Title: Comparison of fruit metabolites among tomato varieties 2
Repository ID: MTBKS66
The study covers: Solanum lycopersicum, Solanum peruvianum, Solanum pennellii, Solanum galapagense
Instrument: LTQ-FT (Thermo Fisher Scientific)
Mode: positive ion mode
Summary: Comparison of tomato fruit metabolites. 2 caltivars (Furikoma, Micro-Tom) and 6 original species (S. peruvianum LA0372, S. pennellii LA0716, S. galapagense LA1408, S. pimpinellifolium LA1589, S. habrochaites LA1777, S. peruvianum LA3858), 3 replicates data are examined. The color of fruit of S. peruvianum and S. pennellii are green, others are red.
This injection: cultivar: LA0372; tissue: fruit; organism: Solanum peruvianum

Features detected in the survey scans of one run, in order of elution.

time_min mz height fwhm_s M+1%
9.99 409.019 4.4e4 10 -
10.02 385.061 2.3e4 11 -
10.05 193.034 4.9e4 7 -
10.05 308.000 1.3e4 69 -
10.05 619.057 1.1e4 18 -
10.08 409.019 4.7e4 18 22
10.08 230.990 3.0e4 7 -
10.08 596.061 2.8e4 13 -
10.08 423.017 2.1e4 18 -
10.08 601.046 1.9e4 20 -
10.08 631.007 1.7e4 15 -
10.08 308.021 1.5e4 15 -
10.08 198.185 1.4e4 40 -
10.08 786.142 1.4e4 13 -
10.08 599.057 1.2e4 11 -
10.08 207.159 1.2e4 19 -
10.08 256.043 9.8e3 16 -
10.08 1098.453 8.9e3 13 100
10.08 1101.661 7.7e3 33 -
10.11 385.061 5.3e4 11 -
10.11 500.048 3.6e4 9 -
10.11 769.115 2.6e4 11 -
10.11 577.088 2.1e4 13 -
10.11 692.075 1.5e4 9 -
10.11 437.972 1.5e4 9 -
10.11 238.092 1.5e4 20 -
10.11 823.033 8.7e3 11 -
10.11 604.955 6.8e3 18 -
10.11 232.521 6.6e3 15 -
10.14 249.206 4.4e4 24 -
10.14 404.035 3.1e4 13 32
10.14 438.980 3.0e4 22 -
10.14 801.307 1.9e4 20 48
10.14 407.043 1.3e4 16 -
10.14 1002.440 1.1e4 11 121
10.14 407.030 5.7e3 16 -
10.17 230.990 2.6e4 11 -
10.17 906.929 2.4e4 29 -
10.17 195.088 2.0e4 27 -
10.17 207.159 1.2e4 87 -
10.17 206.066 1.1e4 20 -
10.20 379.038 4.5e4 62 -
10.20 604.621 7.4e3 17 -
10.20 1101.730 7.1e3 16 -
10.20 380.036 5.0e3 16 -
10.23 256.129 1.5e4 11 -
10.26 329.007 8.0e3 9 -
10.26 625.275 7.8e3 15 -
10.26 204.086 6.7e3 37 -
10.29 377.042 4.0e4 11 -
10.29 162.076 8.3e3 24 -
10.33 346.113 1.9e4 11 -
10.33 540.946 1.9e4 43 -
10.33 438.973 4.2e3 13 -
10.36 195.113 2.2e4 11 -
10.36 551.852 9.7e3 18 -
10.39 477.207 2.6e4 7 -
10.39 154.086 2.0e4 11 -
10.39 324.129 1.6e4 13 -
10.39 382.029 9.5e3 63 -
10.42 324.207 1.3e4 173 -
10.42 295.267 6.2e3 47 -
10.45 341.155 1.3e4 13 -
10.45 369.186 1.1e4 7 -
10.48 249.206 3.7e4 13 -
10.48 381.035 1.4e4 37 -
10.48 811.380 6.3e3 18 -
10.54 294.264 3.1e4 25 -
10.54 163.060 7.0e3 27 -
10.57 1146.751 8.0e3 67 -
10.57 325.113 4.7e3 16 -
10.60 195.088 1.8e4 33 -
10.60 143.118 8.0e3 75 -
10.60 753.065 5.6e3 25 -
10.63 252.217 9.5e3 27 -
10.63 819.414 6.1e3 17 -
10.66 376.041 1.8e4 37 -
10.66 818.912 1.3e4 135 -
10.66 607.264 5.4e3 50 -
10.69 162.076 2.0e4 14 -
10.69 324.207 1.2e4 34 -
10.72 206.066 2.2e4 9 -
10.72 267.236 3.8e3 7 -
10.75 206.102 3.7e3 7 -
10.81 294.264 3.0e4 17 -
10.81 236.114 5.1e3 36 -
10.81 811.435 4.6e3 12 -
10.84 266.232 2.3e4 66 -
10.84 171.076 6.0e3 12 -
10.91 198.185 1.4e4 42 -
10.91 239.212 4.5e3 38 -
10.94 195.088 2.0e4 16 -
10.98 249.206 3.6e4 82 -
10.98 236.184 2.8e4 26 -
10.98 339.092 1.5e4 12 -
10.98 344.134 1.4e4 8 -
10.98 810.931 9.0e3 63 -
10.98 204.086 5.6e3 23 -
10.98 236.164 4.4e3 34 -
11.01 287.222 7.3e3 39 -
